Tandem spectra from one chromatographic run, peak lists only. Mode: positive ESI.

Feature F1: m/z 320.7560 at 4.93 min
114.0903/10000;
115.0936/674;
142.0856/9697;
143.0890/735;
157.1373/575;
171.1491/633;
185.1647/209;
188.1757/2754;
189.1788/294;
196.1330/911;
199.1804/1484;
200.1838/186;
227.1754/4980;
228.1786/642;
255.1702/232;
301.2598/1188;
302.2628/193;
320.7599/1085

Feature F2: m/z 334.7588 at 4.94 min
100.0746/404;
112.0860/279;
114.0904/10000;
115.0938/602;
131.1284/525;
142.0857/8823;
143.0893/589;
185.1647/3904;
186.1678/350;
188.1758/306;
199.1807/269;
213.1607/4316;
214.1639/552;
227.1754/621;
230.1977/1722;
326.2452/3970;
327.2483/693;
334.7628/1416

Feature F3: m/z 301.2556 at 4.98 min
95.0853/2634;
96.0613/3440;
98.0936/2903;
100.0763/3118;
110.0697/10000;
114.0918/4463;
116.0693/4355;
120.0892/3064;
123.0763/2957;
124.0746/3118;
129.1012/6128;
130.0670/3494;
134.9542/3655;
156.0587/3494;
156.0788/3225;
157.0621/3872;
169.1339/3118;
188.1763/4946

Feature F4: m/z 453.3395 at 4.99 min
110.0703/1927;
114.0906/4314;
115.0939/1927;
116.0700/7017;
129.1036/1359;
142.0855/5352;
188.1778/1803;
189.1763/1428;
196.1337/5176;
199.1823/3052;
200.1385/3232;
213.1227/1914;
227.1757/5688;
301.2592/1775;
320.7592/10000;
321.2596/3813;
340.2575/5908;
453.3450/1428

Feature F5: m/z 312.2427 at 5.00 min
110.0714/478;
114.0903/10000;
115.0940/712;
116.0700/970;
120.0802/369;
128.1054/473;
136.0743/450;
142.0859/7256;
143.0879/555;
171.1492/1826;
185.1647/1146;
188.1751/2329;
189.1796/274;
199.1803/1113;
213.1591/895;
227.1754/2842;
287.2426/898;
301.2596/439

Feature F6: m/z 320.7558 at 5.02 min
114.0903/9844;
115.0937/681;
142.0856/10000;
143.0890/760;
157.1373/629;
171.1491/665;
185.1648/262;
188.1756/3120;
189.1787/339;
196.1330/1019;
199.1804/1591;
213.1598/237;
227.1753/5864;
228.1786/739;
255.1704/237;
301.2596/1339;
312.2468/220;
320.7598/1322

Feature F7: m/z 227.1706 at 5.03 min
95.0581/2717;
99.0053/6309;
101.9376/1846;
110.0701/10000;
114.0911/3691;
118.0643/2051;
120.0813/1846;
123.0773/3127;
125.0717/2205;
129.0689/2153;
134.9555/2563;
135.0563/2615;
136.0396/2307;
141.9536/2153;
151.1219/1948;
161.0535/2563;
181.0955/5024;
202.0734/2563

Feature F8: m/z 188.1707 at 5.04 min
103.0545/1420;
110.0599/1097;
115.0529/3291;
117.0695/1581;
118.0639/4517;
120.0790/2678;
121.0755/1194;
127.0557/1807;
143.0709/4258;
144.0807/5483;
147.0602/1774;
148.1117/1355;
150.0921/3484;
155.0593/2742;
157.0551/1161;
163.0878/10000;
164.1071/8291;
176.1054/1290

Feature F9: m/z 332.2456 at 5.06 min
112.0861/367;
114.0905/9429;
115.0938/597;
131.1282/922;
142.0859/7363;
143.0883/510;
185.1646/10000;
186.1677/1097;
188.1758/793;
189.0399/641;
199.1800/639;
213.1618/4639;
214.1658/497;
227.1756/1346;
230.1976/2878;
326.2456/5381;
327.2485/1005;
329.2655/914

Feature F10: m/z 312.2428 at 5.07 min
95.0837/491;
110.0701/1909;
114.0901/10000;
116.0695/1687;
128.1072/533;
129.1002/395;
142.0854/6479;
143.0894/425;
171.1485/663;
185.1655/874;
188.1758/3525;
189.1801/445;
199.1810/985;
211.1005/422;
213.1602/1395;
227.1752/2715;
228.1773/571;
287.2445/977

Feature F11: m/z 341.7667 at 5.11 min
114.0904/10000;
115.0938/667;
131.1285/438;
142.0856/8550;
143.0889/593;
185.1648/573;
188.1758/261;
196.1342/195;
199.1804/3037;
200.1835/354;
213.1689/1041;
227.1752/3455;
228.1788/433;
230.1974/1571;
255.1707/202;
326.2547/971;
340.2592/3586;
341.7708/1284

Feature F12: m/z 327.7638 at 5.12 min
100.1108/7832;
114.0903/10000;
115.0935/646;
128.1061/5303;
142.0856/9756;
143.0887/770;
156.1012/3877;
171.1489/767;
188.1755/3049;
199.1804/2322;
202.1911/1301;
210.1485/1149;
227.1754/4180;
234.1832/649;
241.1911/1503;
301.2594/744;
315.2760/1220;
327.7676/1873

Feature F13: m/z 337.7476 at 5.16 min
114.0904/10000;
115.0937/484;
131.1284/484;
142.0857/8125;
143.0890/461;
185.1648/614;
188.1757/289;
196.1335/253;
199.1803/2651;
200.1836/241;
213.1687/1130;
227.1752/3984;
228.1784/365;
230.1974/1694;
240.1820/171;
255.1702/203;
294.2288/159;
326.2545/1035

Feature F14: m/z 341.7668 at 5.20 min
114.0903/10000;
115.0936/642;
131.1284/493;
142.0856/8662;
143.0889/613;
185.1647/624;
188.1756/300;
196.1336/245;
199.1804/2791;
200.1836/338;
213.1685/1140;
227.1752/4675;
228.1784/570;
230.1974/1835;
255.1704/250;
326.2548/1097;
340.2592/4744;
341.7705/1620

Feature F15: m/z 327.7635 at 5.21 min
100.1108/9497;
114.0903/10000;
115.0936/710;
128.1062/4170;
142.0856/9868;
143.0889/691;
156.1013/3022;
171.1491/729;
188.1756/3164;
199.1803/2058;
202.1912/1014;
210.1486/1033;
227.1752/5449;
228.1784/729;
241.1908/1575;
301.2597/684;
315.2752/930;
327.7672/1967

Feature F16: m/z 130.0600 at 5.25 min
95.0487/696;
102.0456/1785;
103.0529/10000;
104.0535/650;
105.0438/2747;
106.0455/449;
107.9108/101;
112.9545/128;
117.0543/128;
118.0592/256;
128.0494/1566

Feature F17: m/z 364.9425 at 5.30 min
95.0843/436;
129.1015/1796;
142.0855/720;
213.1599/372;
227.1757/377;
257.1978/529;
294.8923/716;
326.2435/487;
327.7675/1631;
328.2694/617;
340.2599/377;
353.2672/375;
358.9428/2576;
359.2762/1592;
360.9462/699;
361.2812/767;
363.2857/434;
364.9464/10000

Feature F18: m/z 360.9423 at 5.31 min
95.0843/1295;
114.0906/2107;
129.1016/6777;
142.0856/2896;
213.1606/1440;
257.1974/2195;
294.8923/2585;
295.2254/1193;
326.2440/1504;
343.2820/2871;
353.2674/1054;
354.9429/2739;
355.2754/2291;
357.7569/1103;
358.7628/1808;
358.9430/8525;
359.2750/4727;
360.9461/10000

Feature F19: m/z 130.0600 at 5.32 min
95.0478/815;
100.0007/1793;
100.0163/1902;
102.0452/2391;
103.0533/9619;
104.0570/1414;
106.0454/870;
119.0216/1522;
122.1204/435;
128.0612/1631;
130.0634/10000

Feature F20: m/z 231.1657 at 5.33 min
95.0835/2307;
96.0783/2478;
101.1089/1923;
105.0682/4915;
107.0833/4231;
109.0999/3845;
112.0747/2008;
129.1015/10000;
130.0648/3162;
175.0863/2693;
181.0954/2179;
191.0838/3889;
195.0884/2864;
202.0796/2307;
203.0862/3291;
205.1303/2222;
206.0867/2350;
212.1169/4614

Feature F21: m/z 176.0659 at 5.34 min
101.0028/172;
102.0473/108;
103.0532/2169;
104.0551/188;
105.0438/194;
115.0531/249;
117.0564/259;
123.0898/139;
128.0593/288;
130.0645/10000;
131.0673/1307;
132.0415/102;
139.0868/121

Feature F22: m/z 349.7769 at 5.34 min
100.1109/10000;
101.1141/679;
114.0905/5386;
115.0935/389;
128.1062/4258;
131.1282/443;
142.0857/4321;
143.0889/349;
156.1014/2419;
199.1804/2380;
213.1697/820;
227.1754/2065;
230.1974/1338;
241.1912/790;
326.2548/562;
340.2614/793;
343.2815/6284;
344.2843/1093

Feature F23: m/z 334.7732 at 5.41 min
100.1108/10000;
101.1142/532;
114.0902/3862;
128.1062/4426;
142.0856/3315;
156.1013/3337;
157.1045/389;
164.1455/390;
188.1757/1209;
199.1805/870;
202.1908/1189;
210.1492/753;
213.1954/445;
227.1752/2010;
241.1910/1796;
315.2761/421;
329.2906/370;
334.7759/1122

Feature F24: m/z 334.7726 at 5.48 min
100.1110/10000;
101.1138/698;
114.0902/4956;
128.1064/3987;
142.0856/4861;
156.1013/3418;
164.1455/524;
185.1644/455;
188.1764/474;
199.1805/1033;
202.1911/2268;
203.1943/403;
210.1488/904;
227.1754/2708;
234.1833/528;
241.1911/2162;
315.2753/632;
334.7752/1466

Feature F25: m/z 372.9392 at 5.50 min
114.0903/2361;
142.0855/5381;
143.0887/437;
171.1491/390;
188.1756/2869;
199.1804/1361;
213.1594/925;
220.1676/386;
227.1753/4304;
228.1783/544;
276.7101/425;
287.2440/518;
326.2437/924;
340.2593/5586;
341.2626/958;
370.2936/10000;
370.7955/3948;
371.2965/1151

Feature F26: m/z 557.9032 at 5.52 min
116.0698/1295;
129.1011/2458;
213.1233/1373;
257.1976/834;
310.2723/747;
385.2926/751;
385.7939/703;
540.9164/569;
541.4166/459;
545.4180/506;
547.9238/2302;
548.4264/1388;
548.9237/580;
553.9238/8081;
554.4246/10000;
554.9266/4194;
555.4277/1130;
557.9069/1394

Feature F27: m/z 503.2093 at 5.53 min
116.0705/421;
129.1018/1055;
130.0645/836;
146.0587/375;
148.0600/346;
159.0922/284;
183.0910/1527;
184.0760/4736;
185.0785/651;
188.0709/689;
213.1237/712;
229.0974/10000;
230.1009/1384;
257.0920/475;
257.1959/345;
283.1452/451;
328.1667/407;
385.2924/333

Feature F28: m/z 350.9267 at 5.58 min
100.1109/10000;
114.0905/2225;
120.0797/1051;
128.1058/2241;
129.1016/1118;
142.0856/2729;
156.1013/2478;
199.1805/2939;
227.1760/3074;
233.1647/1155;
241.1904/1129;
244.2134/831;
340.2601/2795;
343.2807/1519;
344.9282/1031;
348.7788/1826;
349.2799/867;
350.9310/3584

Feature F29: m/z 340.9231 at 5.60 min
114.0905/451;
118.0855/3066;
119.0889/245;
142.0857/548;
173.1284/223;
174.0914/503;
192.1019/10000;
193.1052/2266;
201.1232/255;
202.0865/931;
203.0888/211;
219.1344/452;
220.0969/6978;
221.1000/1801;
222.1027/245;
227.1755/226;
319.1649/558;
320.1673/248

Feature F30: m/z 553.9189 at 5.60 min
129.1013/982;
148.0755/728;
150.0916/411;
160.0426/674;
220.0966/527;
257.1971/436;
266.0847/1841;
283.1109/1975;
284.1142/629;
385.2903/504;
391.3047/1411;
396.1950/627;
546.9163/750;
547.4172/858;
547.9216/443;
551.2900/3745;
552.2928/1234;
553.9232/10000

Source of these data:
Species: Photorhabdus or Xenorhabdus
Instrument: impact
Preparation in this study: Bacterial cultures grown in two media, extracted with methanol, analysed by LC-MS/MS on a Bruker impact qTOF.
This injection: material: bacterial culture extract; method: Bruker impact qTOF LC-MS/MS; extract: methanol
Dataset: PhotoXeno Thai screen
